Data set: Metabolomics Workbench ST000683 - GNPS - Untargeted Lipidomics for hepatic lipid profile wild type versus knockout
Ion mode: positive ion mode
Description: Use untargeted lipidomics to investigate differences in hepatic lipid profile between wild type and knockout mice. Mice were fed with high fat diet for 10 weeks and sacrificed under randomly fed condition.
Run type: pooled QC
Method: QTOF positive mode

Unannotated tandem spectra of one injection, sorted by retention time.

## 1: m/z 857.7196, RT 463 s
Peak m/z = 184.073, 799.664
Height = 20, 100

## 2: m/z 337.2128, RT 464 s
Peak m/z = 59.063, 59.085, 81.071, 95.087, 119.086, 279.087, 337.211
Height = 100, 3, 3, 7, 6, 7, 63

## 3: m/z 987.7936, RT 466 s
Peak m/z = 184.073, 813.684, 987.795
Height = 14, 100, 97

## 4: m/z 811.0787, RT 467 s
Peak m/z = 184.072, 185.075, 626.579, 627.587, 628.592, 652.602, 750.573, 751.576, 752.581, 776.592, 786.600, 787.664, 808.566, 809.099
Height = 100, 4, 11, 50, 33, 3, 13, 87, 85, 7, 2, 30, 2, 2

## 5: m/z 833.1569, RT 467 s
Peak m/z = 184.073, 612.610, 613.612, 630.603, 631.618, 650.568, 653.628, 671.637, 774.584, 774.635, 774.664, 775.640, 803.623, 833.158
Height = 7, 3, 4, 2, 3, 3, 2, 6, 10, 5, 2, 51, 6, 100

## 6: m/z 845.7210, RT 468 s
Peak m/z = 184.073, 787.588, 787.668, 845.717
Height = 20, 2, 100, 17

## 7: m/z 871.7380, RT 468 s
Peak m/z = 184.073, 813.685, 871.735
Height = 17, 100, 16

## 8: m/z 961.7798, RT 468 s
Peak m/z = 184.073, 787.669, 961.779
Height = 14, 100, 84

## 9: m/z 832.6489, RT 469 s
Peak m/z = 184.073, 612.611, 630.625, 649.513, 652.636, 670.632, 691.599, 773.511, 773.546, 774.636, 792.543, 803.112, 803.636, 832.658
Height = 9, 3, 3, 6, 2, 2, 4, 5, 1, 51, 1, 2, 1, 100

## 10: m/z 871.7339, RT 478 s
Peak m/z = 184.072, 813.683, 871.722
Height = 17, 100, 17

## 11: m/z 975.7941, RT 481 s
Peak m/z = 184.072, 801.682, 975.793
Height = 14, 96, 100

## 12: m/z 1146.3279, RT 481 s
Peak m/z = 221.083, 266.998, 281.048, 297.081, 341.017, 355.069, 371.101, 429.088, 445.119, 503.109, 519.139, 577.128, 1111.288, 1146.325
Height = 1, 1, 4, 1, 4, 15, 13, 12, 10, 4, 2, 1, 13, 100

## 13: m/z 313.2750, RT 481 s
Peak m/z = 59.063, 91.056, 105.072, 121.032, 149.024, 205.085, 239.073, 239.116, 257.247, 296.207, 313.273
Height = 2, 61, 2, 2, 76, 27, 3, 3, 5, 4, 100

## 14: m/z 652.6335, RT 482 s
Peak m/z = 59.063, 263.238, 355.286, 379.288, 407.318, 435.355, 547.484, 575.485, 575.505, 616.592, 617.554, 634.620, 643.530, 652.636
Height = 14, 5, 53, 33, 10, 10, 10, 11, 14, 4, 36, 7, 5, 100

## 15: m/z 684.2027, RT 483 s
Peak m/z = 147.064, 207.033, 221.084, 267.001, 281.051, 295.103, 324.986, 341.018, 355.070, 400.983, 429.088, 489.052, 651.158, 684.202
Height = 1, 3, 5, 2, 3, 1, 1, 18, 12, 2, 30, 1, 1, 100

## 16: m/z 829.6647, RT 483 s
Peak m/z = 184.073, 185.076, 186.079, 640.588, 652.615, 764.594, 770.466, 776.551, 776.580, 776.614, 811.701, 823.670, 824.667, 827.055
Height = 100, 22, 8, 13, 5, 11, 6, 5, 9, 6, 11, 72, 19, 7

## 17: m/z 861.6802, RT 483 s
Peak m/z = 184.074, 185.075, 640.596, 678.612, 764.589, 802.600, 802.680, 802.722, 803.685, 823.673, 824.668, 831.641, 832.157, 861.668
Height = 10, 3, 3, 7, 2, 11, 11, 4, 98, 10, 6, 2, 4, 100

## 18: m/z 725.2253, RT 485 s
Peak m/z = 335.123, 413.260, 542.499, 553.335, 609.397, 643.524, 664.446, 665.428, 665.465, 665.527, 666.455, 666.484, 723.296, 725.228
Height = 11, 5, 5, 4, 5, 100, 9, 5, 20, 6, 3, 15, 3, 6

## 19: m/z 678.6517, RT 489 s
Peak m/z = 59.063, 263.232, 379.276, 379.291, 381.298, 383.319, 407.319, 573.492, 580.536, 601.519, 660.635, 661.465, 661.557, 678.649
Height = 8, 4, 4, 8, 13, 7, 4, 4, 8, 10, 4, 8, 3, 100

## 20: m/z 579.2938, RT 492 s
Peak m/z = 301.142, 579.292
Height = 100, 17

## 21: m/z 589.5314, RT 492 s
Peak m/z = 59.062, 219.078, 221.106, 221.118, 426.316, 589.523
Height = 19, 3, 4, 5, 8, 100

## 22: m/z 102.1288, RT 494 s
Peak m/z = 57.073, 58.067, 60.047, 60.083, 61.069, 74.097, 84.082, 102.127
Height = 2, 4, 82, 27, 2, 3, 3, 100

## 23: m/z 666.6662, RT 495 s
Peak m/z = 59.063, 264.266, 282.282, 300.285, 311.292, 337.273, 369.335, 610.406, 630.609, 630.639, 631.562, 648.624, 649.552, 649.582
Height = 24, 8, 7, 7, 15, 18, 28, 8, 10, 8, 100, 77, 8, 9

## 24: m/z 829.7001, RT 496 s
Peak m/z = 184.073, 185.075, 264.269, 630.614, 631.626, 649.634, 762.623, 778.599, 811.683, 821.700, 821.732, 822.694, 822.725, 829.704
Height = 14, 3, 1, 1, 5, 4, 1, 2, 11, 5, 2, 1, 1, 100

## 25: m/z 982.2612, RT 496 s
Peak m/z = 266.994, 281.048, 297.080, 341.017, 355.072, 371.100, 429.085, 445.113, 503.117, 519.146, 808.569, 808.592, 838.678, 982.252
Height = 2, 2, 1, 5, 14, 17, 6, 12, 2, 1, 1, 2, 2, 100

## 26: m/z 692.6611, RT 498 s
Peak m/z = 59.063, 301.143, 302.144, 413.266, 414.269, 497.468, 577.520, 616.603, 636.420, 657.554, 674.640, 675.560, 690.457, 692.667
Height = 6, 16, 11, 33, 53, 1, 3, 3, 1, 2, 4, 1, 1, 100

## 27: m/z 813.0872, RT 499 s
Peak m/z = 184.073, 264.268, 265.272, 282.278, 614.624, 615.624, 616.638, 617.631, 632.633, 633.634, 650.643, 651.643, 794.681, 795.687
Height = 52, 33, 8, 4, 11, 10, 3, 3, 40, 45, 4, 6, 67, 100

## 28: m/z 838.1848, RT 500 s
Peak m/z = 654.614, 655.618, 778.608, 779.611, 836.011, 838.180
Height = 23, 45, 32, 100, 3, 6

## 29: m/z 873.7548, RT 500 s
Peak m/z = 184.073, 815.699, 873.744
Height = 15, 100, 27

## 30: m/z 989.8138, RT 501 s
Peak m/z = 184.073, 815.699, 989.811
Height = 14, 100, 91

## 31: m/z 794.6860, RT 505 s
Peak m/z = 132.138, 184.073, 252.265, 264.269, 282.275, 503.401, 577.522, 614.616, 616.624, 616.656, 632.640, 735.489, 735.550, 794.683
Height = 2, 6, 1, 10, 1, 1, 1, 4, 1, 1, 2, 1, 1, 100

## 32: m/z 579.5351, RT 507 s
Peak m/z = 301.140, 579.533
Height = 100, 99

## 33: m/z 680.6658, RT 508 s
Peak m/z = 59.063, 381.298, 383.316, 407.322, 439.203, 463.382, 495.264, 547.475, 551.328, 575.499, 604.601, 607.386, 663.453, 680.665
Height = 13, 7, 8, 2, 4, 3, 19, 2, 20, 4, 5, 30, 78, 100

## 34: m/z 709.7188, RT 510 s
Peak m/z = 59.067, 60.065, 88.113, 236.243, 254.252, 264.265, 604.602, 622.620, 644.629, 709.714
Height = 1, 1, 21, 1, 1, 1, 14, 5, 1, 100

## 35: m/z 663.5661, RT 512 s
Peak m/z = 277.217, 295.224, 327.074, 369.351, 383.141, 439.203, 495.267, 549.461, 551.328, 607.386, 645.572, 645.635, 663.567
Height = 4, 5, 3, 39, 8, 25, 82, 3, 68, 100, 2, 10, 47

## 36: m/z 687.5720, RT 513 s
Peak m/z = 149.022, 150.027, 161.131, 167.036, 205.087, 279.162, 280.163, 319.226, 319.242, 369.351, 391.285, 392.287, 652.590, 669.568
Height = 26, 9, 5, 5, 8, 17, 12, 20, 8, 100, 51, 60, 11, 6

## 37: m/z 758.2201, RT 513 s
Peak m/z = 147.066, 184.073, 207.031, 221.085, 281.051, 295.105, 326.967, 341.019, 355.071, 415.038, 429.090, 503.108, 741.526, 758.223
Height = 1, 17, 2, 3, 14, 1, 1, 7, 5, 5, 8, 10, 1, 100

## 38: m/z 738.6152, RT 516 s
Peak m/z = 59.064, 88.113, 161.132, 175.143, 219.211, 369.354, 580.524, 618.614, 632.638, 650.637, 670.620, 703.571, 721.573, 738.609
Height = 2, 3, 2, 2, 2, 29, 5, 2, 2, 2, 2, 7, 2, 100

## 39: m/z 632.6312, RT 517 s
Peak m/z = 262.254, 263.255, 264.262, 266.284, 268.302, 282.278, 284.294, 366.367, 614.623, 632.629
Height = 2, 2, 1, 11, 2, 1, 1, 1, 17, 100

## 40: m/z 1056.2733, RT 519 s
Peak m/z = 223.063, 266.996, 281.051, 297.081, 341.020, 355.069, 371.101, 429.086, 445.119, 503.114, 519.145, 605.561, 1052.949, 1056.276
Height = 1, 1, 3, 1, 3, 11, 13, 6, 9, 1, 2, 1, 1, 100

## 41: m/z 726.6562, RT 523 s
Peak m/z = 88.113, 357.203, 358.208, 370.354, 371.355, 495.435, 523.473, 543.500, 620.625, 666.461, 685.434, 709.600, 724.264, 726.653
Height = 13, 6, 4, 10, 4, 5, 9, 4, 3, 4, 33, 3, 5, 100

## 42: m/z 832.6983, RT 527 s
Peak m/z = 184.074, 397.386, 401.299, 533.420, 535.438, 559.438, 575.511, 587.472, 615.507, 649.510, 773.508, 773.540, 815.673, 832.706
Height = 7, 11, 2, 4, 4, 3, 2, 2, 3, 7, 3, 2, 10, 100

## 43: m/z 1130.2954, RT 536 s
Peak m/z = 266.999, 281.051, 297.080, 341.017, 355.071, 371.102, 415.040, 429.090, 445.120, 503.109, 519.141, 740.581, 1130.295
Height = 1, 2, 1, 3, 10, 13, 1, 7, 9, 2, 2, 1, 100

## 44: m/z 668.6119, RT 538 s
Peak m/z = 313.271, 339.289, 341.301, 369.344, 371.357, 633.580, 650.649, 651.593
Height = 2, 7, 2, 13, 3, 100, 4, 3

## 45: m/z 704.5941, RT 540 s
Peak m/z = 135.116, 161.134, 184.073, 247.247, 301.218, 367.331, 369.350, 669.559
Height = 2, 3, 10, 3, 4, 4, 100, 25

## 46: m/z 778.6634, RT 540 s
Peak m/z = 193.011, 221.048, 237.043, 461.293, 473.330, 547.459, 575.517, 579.543, 701.597, 713.570, 725.606, 743.619, 761.626, 778.658
Height = 3, 15, 4, 7, 23, 4, 3, 3, 3, 6, 11, 85, 15, 100

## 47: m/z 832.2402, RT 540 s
Peak m/z = 147.066, 184.072, 221.083, 266.996, 281.053, 341.016, 355.070, 415.039, 429.088, 503.110, 575.515, 577.128, 773.515, 832.238
Height = 1, 3, 3, 1, 7, 3, 18, 3, 4, 3, 1, 2, 2, 100

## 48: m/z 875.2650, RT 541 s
Peak m/z = 59.063, 184.075, 549.489, 575.499, 576.501, 601.535, 602.518, 690.646, 787.580, 787.611, 788.609, 788.647, 840.714, 875.265
Height = 8, 3, 4, 5, 9, 3, 3, 2, 4, 2, 18, 5, 3, 100

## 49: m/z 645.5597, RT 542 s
Peak m/z = 135.117, 147.116, 161.130, 175.151, 233.225, 243.207, 259.241, 277.219, 367.339, 369.352, 645.560
Height = 2, 3, 4, 3, 2, 2, 2, 7, 12, 100, 93

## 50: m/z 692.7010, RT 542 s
Peak m/z = 59.062, 264.185, 301.140, 302.144, 347.172, 369.354, 403.232, 413.267, 414.270, 577.514, 657.557, 657.586, 675.616, 692.699
Height = 5, 2, 33, 19, 3, 2, 3, 52, 100, 2, 2, 5, 2, 60

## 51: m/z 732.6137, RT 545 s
Peak m/z = 120.994, 184.071, 193.014, 369.354, 370.353, 371.353, 373.284, 445.295, 463.308, 672.619, 674.665, 697.559, 715.581, 732.603
Height = 3, 6, 4, 5, 11, 6, 4, 3, 5, 2, 2, 1, 14, 100

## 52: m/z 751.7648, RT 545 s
Peak m/z = 59.064, 88.113, 89.115, 264.274, 628.656, 646.643, 646.669, 664.654, 710.362, 711.373, 751.768
Height = 4, 49, 4, 4, 3, 15, 5, 8, 2, 2, 100

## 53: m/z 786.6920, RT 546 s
Peak m/z = 88.114, 184.072, 261.223, 489.392, 491.408, 571.472, 597.487, 599.502, 751.620, 769.633
Height = 6, 100, 6, 87, 75, 5, 60, 22, 8, 50

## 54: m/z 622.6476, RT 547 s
Peak m/z = 254.289, 268.300, 282.313, 286.304, 286.316, 311.311, 321.277, 325.303, 338.345, 354.375, 368.381, 557.263, 604.634, 622.648
Height = 1, 19, 1, 2, 2, 1, 2, 2, 1, 7, 1, 1, 24, 100

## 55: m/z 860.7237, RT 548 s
Peak m/z = 277.216, 549.485, 561.452, 563.468, 565.487, 575.505, 587.466, 589.483, 601.525, 603.532, 615.495, 825.692, 843.707, 860.727
Height = 5, 9, 12, 8, 4, 7, 17, 10, 6, 4, 12, 4, 47, 100

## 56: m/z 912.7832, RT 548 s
Peak m/z = 285.225, 575.503, 577.515, 595.475, 597.485, 599.499, 601.521, 613.482, 615.500, 617.513, 621.487, 877.725, 894.735, 895.736
Height = 5, 46, 16, 6, 6, 22, 6, 11, 35, 9, 8, 100, 7, 29

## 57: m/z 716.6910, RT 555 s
Peak m/z = 59.063, 282.280, 429.306, 460.350, 578.524, 699.595, 699.668, 716.687
Height = 11, 1, 1, 1, 1, 11, 1, 100

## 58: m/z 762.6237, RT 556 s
Peak m/z = 184.074, 463.378, 465.394, 467.409, 491.409, 517.428, 519.439, 545.457, 547.472, 573.485, 575.499, 601.520, 680.621, 745.635
Height = 6, 43, 100, 5, 47, 10, 27, 37, 10, 43, 7, 39, 86, 15

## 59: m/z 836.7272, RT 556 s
Peak m/z = 184.072, 521.461, 523.472, 537.450, 549.487, 551.504, 563.468, 565.482, 577.514, 591.494, 619.530, 777.583, 819.709, 836.724
Height = 3, 4, 6, 15, 13, 7, 25, 5, 6, 11, 3, 3, 7, 100

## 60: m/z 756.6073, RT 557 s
Peak m/z = 184.075, 337.243, 397.293, 416.316, 483.372, 636.534, 688.579, 696.584, 756.605
Height = 2, 16, 2, 1, 1, 1, 2, 24, 100

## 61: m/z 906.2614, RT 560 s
Peak m/z = 184.073, 207.032, 221.083, 281.051, 295.102, 341.017, 355.069, 400.978, 415.038, 429.088, 503.108, 577.518, 578.519, 906.257
Height = 1, 1, 3, 4, 1, 4, 11, 1, 1, 17, 2, 1, 1, 100

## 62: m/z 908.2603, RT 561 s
Peak m/z = 221.084, 281.050, 341.016, 355.070, 356.070, 357.068, 429.088, 430.087, 431.087, 597.484, 599.499, 611.474, 891.703, 908.256
Height = 2, 2, 2, 5, 3, 3, 6, 4, 6, 23, 25, 2, 10, 100

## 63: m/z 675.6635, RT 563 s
Peak m/z = 360.352, 640.628, 658.643, 675.666
Height = 15, 100, 2, 14

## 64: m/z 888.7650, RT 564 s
Peak m/z = 179.142, 277.216, 551.503, 569.457, 575.502, 577.518, 589.481, 591.497, 601.515, 603.534, 615.498, 853.728, 871.738, 888.759
Height = 2, 6, 3, 5, 7, 25, 36, 14, 12, 3, 37, 6, 70, 100

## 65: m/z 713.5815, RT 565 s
Peak m/z = 183.175, 439.378, 440.381, 467.410, 468.413, 495.441, 496.444, 523.472, 524.474
Height = 3, 29, 54, 26, 55, 36, 100, 7, 22

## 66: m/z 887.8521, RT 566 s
Peak m/z = 88.113, 575.499, 576.506, 588.465, 589.481, 590.490, 613.482, 614.481, 615.501, 616.500, 786.605, 870.722, 871.736, 887.844
Height = 6, 26, 44, 7, 13, 19, 19, 37, 13, 10, 6, 100, 26, 50

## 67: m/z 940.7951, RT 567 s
Peak m/z = 285.220, 339.287, 577.518, 603.533, 605.550, 621.489, 623.498, 625.515, 641.512, 649.520, 662.552, 905.756, 923.767, 940.787
Height = 6, 2, 9, 46, 3, 4, 17, 3, 2, 2, 2, 97, 5, 100

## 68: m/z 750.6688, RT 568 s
Peak m/z = 88.113, 451.380, 453.392, 463.384, 477.397, 479.413, 491.407, 493.422, 505.429, 521.453, 549.486, 563.505, 591.512, 750.665
Height = 19, 5, 6, 1, 8, 4, 2, 4, 3, 2, 19, 2, 2, 100

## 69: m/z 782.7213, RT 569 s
Peak m/z = 88.114, 124.997, 184.073, 495.434, 523.471, 551.502, 579.549, 599.491, 723.491, 723.519, 765.634, 782.711
Height = 12, 2, 36, 1, 7, 22, 1, 4, 3, 2, 2, 100

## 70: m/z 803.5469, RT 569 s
Peak m/z = 184.070, 413.264, 499.680, 505.425, 506.432, 522.547, 523.528, 600.490, 718.610, 743.605, 743.629, 745.631, 785.774, 786.662
Height = 5, 100, 9, 8, 14, 5, 12, 9, 6, 9, 8, 6, 5, 10

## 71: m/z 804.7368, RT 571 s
Peak m/z = 184.074, 371.101, 413.265, 414.268, 500.688, 501.689, 505.419, 507.430, 577.511, 612.876, 621.473, 689.638, 745.475, 787.631
Height = 14, 12, 100, 93, 35, 24, 12, 19, 19, 20, 19, 12, 35, 12

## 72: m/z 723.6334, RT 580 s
Peak m/z = 59.064, 115.035, 369.356, 439.215, 495.263, 607.395, 607.420, 608.551, 608.573, 663.455, 664.461, 706.509, 723.629
Height = 2, 1, 1, 1, 1, 3, 1, 1, 1, 13, 1, 2, 100

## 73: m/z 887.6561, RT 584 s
Peak m/z = 575.501, 576.504, 577.515, 578.515, 590.482, 613.479, 614.482, 852.705, 870.723
Height = 54, 100, 5, 11, 2, 2, 4, 2, 34

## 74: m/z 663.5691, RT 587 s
Peak m/z = 147.116, 161.130, 277.219, 295.222, 369.352, 383.135, 439.201, 495.264, 551.328, 551.373, 607.388, 646.662, 663.576
Height = 3, 3, 6, 11, 64, 9, 26, 76, 73, 4, 100, 3, 18

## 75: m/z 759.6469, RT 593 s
Peak m/z = 184.072, 185.074, 489.403, 495.433, 503.416, 509.453, 517.421, 531.437, 537.484, 559.471, 757.231, 759.643
Height = 19, 3, 1, 1, 1, 1, 1, 1, 1, 1, 1, 100

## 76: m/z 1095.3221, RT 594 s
Peak m/z = 59.062, 184.074, 219.082, 823.651, 823.694, 840.669, 849.675, 849.711, 1030.832, 1030.873, 1035.677, 1051.663, 1060.863, 1095.322
Height = 2, 1, 2, 1, 1, 1, 2, 2, 1, 1, 3, 2, 1, 100

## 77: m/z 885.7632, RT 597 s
Peak m/z = 59.063, 868.723, 882.845, 882.950, 885.756
Height = 10, 1, 1, 1, 100

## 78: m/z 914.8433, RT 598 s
Peak m/z = 88.113, 601.519, 603.535, 615.499, 897.753
Height = 6, 11, 100, 7, 21

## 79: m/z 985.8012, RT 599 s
Peak m/z = 59.063, 88.114, 639.486, 900.718, 901.695, 903.726, 903.760, 925.659, 925.706, 926.687, 927.725, 941.731, 968.805, 985.801
Height = 2, 2, 1, 12, 2, 6, 2, 4, 17, 1, 7, 2, 1, 100

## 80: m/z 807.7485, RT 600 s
Peak m/z = 508.444, 509.453, 510.458, 522.457, 533.455, 534.459, 536.477, 547.470, 548.473, 550.490, 561.488, 562.488, 576.503, 590.520
Height = 36, 57, 100, 24, 22, 45, 34, 33, 78, 33, 29, 75, 22, 25

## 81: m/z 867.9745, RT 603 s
Peak m/z = 88.115, 89.116, 523.478, 563.791, 564.785, 564.811, 571.473, 578.509, 579.526, 580.537, 595.472, 612.880, 799.678, 851.693
Height = 57, 21, 40, 100, 43, 24, 20, 33, 35, 20, 25, 46, 35, 30

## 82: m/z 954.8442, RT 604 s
Peak m/z = 88.114, 102.128, 281.052, 355.073, 356.065, 357.067, 371.102, 372.103, 429.087, 445.121, 446.119, 847.537, 951.753, 954.844
Height = 4, 18, 2, 4, 2, 2, 4, 3, 2, 2, 3, 2, 2, 100

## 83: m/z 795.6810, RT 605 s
Peak m/z = 494.429, 495.441, 496.445, 521.456, 522.460, 523.471, 524.475, 549.487, 550.491, 551.502, 552.507, 577.519, 578.522, 606.554
Height = 8, 51, 78, 55, 100, 18, 31, 29, 65, 5, 12, 26, 71, 7

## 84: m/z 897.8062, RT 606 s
Peak m/z = 575.503, 576.507, 597.487, 598.490, 599.503, 600.505, 601.518, 602.521, 604.536, 623.503, 624.507, 626.521, 862.736, 880.746
Height = 28, 49, 33, 63, 53, 91, 39, 72, 9, 10, 24, 14, 13, 100

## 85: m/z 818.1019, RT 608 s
Peak m/z = 519.426, 521.462, 523.456, 545.460, 547.470, 549.483, 573.507, 575.509, 601.510, 601.540, 760.566, 799.655, 800.799, 801.663
Height = 45, 80, 79, 100, 51, 45, 50, 55, 40, 33, 32, 65, 54, 49

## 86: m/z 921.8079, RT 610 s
Peak m/z = 287.236, 313.269, 575.503, 576.505, 599.506, 600.506, 601.519, 623.505, 624.507, 625.514, 648.508, 649.522, 904.749, 905.760
Height = 8, 9, 93, 76, 20, 21, 100, 39, 23, 64, 27, 38, 32, 51

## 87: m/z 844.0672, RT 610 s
Peak m/z = 287.233, 523.474, 545.453, 547.473, 549.486, 571.464, 573.472, 575.497, 575.526, 577.513, 599.501, 599.529, 605.552, 827.722
Height = 13, 69, 52, 100, 68, 44, 36, 27, 23, 78, 37, 14, 11, 48

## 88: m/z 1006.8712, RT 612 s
Peak m/z = 60.082, 102.128, 175.123, 575.485, 600.520, 601.504, 601.529, 663.491, 877.734, 878.735, 971.867, 971.901, 989.874, 1006.872
Height = 1, 22, 1, 1, 1, 1, 2, 1, 1, 1, 1, 1, 1, 100

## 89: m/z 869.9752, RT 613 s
Peak m/z = 184.077, 549.485, 551.496, 573.478, 573.505, 575.504, 589.617, 597.488, 599.508, 603.536, 782.554, 782.579, 853.707, 853.735
Height = 30, 93, 38, 49, 33, 64, 24, 100, 69, 28, 70, 55, 29, 26

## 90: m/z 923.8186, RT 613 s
Peak m/z = 575.503, 576.508, 577.518, 578.523, 601.519, 602.523, 603.535, 604.539, 623.503, 624.508, 625.518, 626.523, 650.523, 906.764
Height = 50, 80, 38, 59, 54, 100, 29, 54, 27, 55, 23, 49, 46, 93

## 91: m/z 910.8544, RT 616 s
Peak m/z = 563.503, 577.520, 589.518, 591.533, 611.498, 612.608, 613.518, 623.500, 625.518, 630.617, 637.518, 828.711, 892.845, 893.758
Height = 16, 13, 100, 19, 25, 14, 19, 25, 13, 10, 13, 13, 85, 44
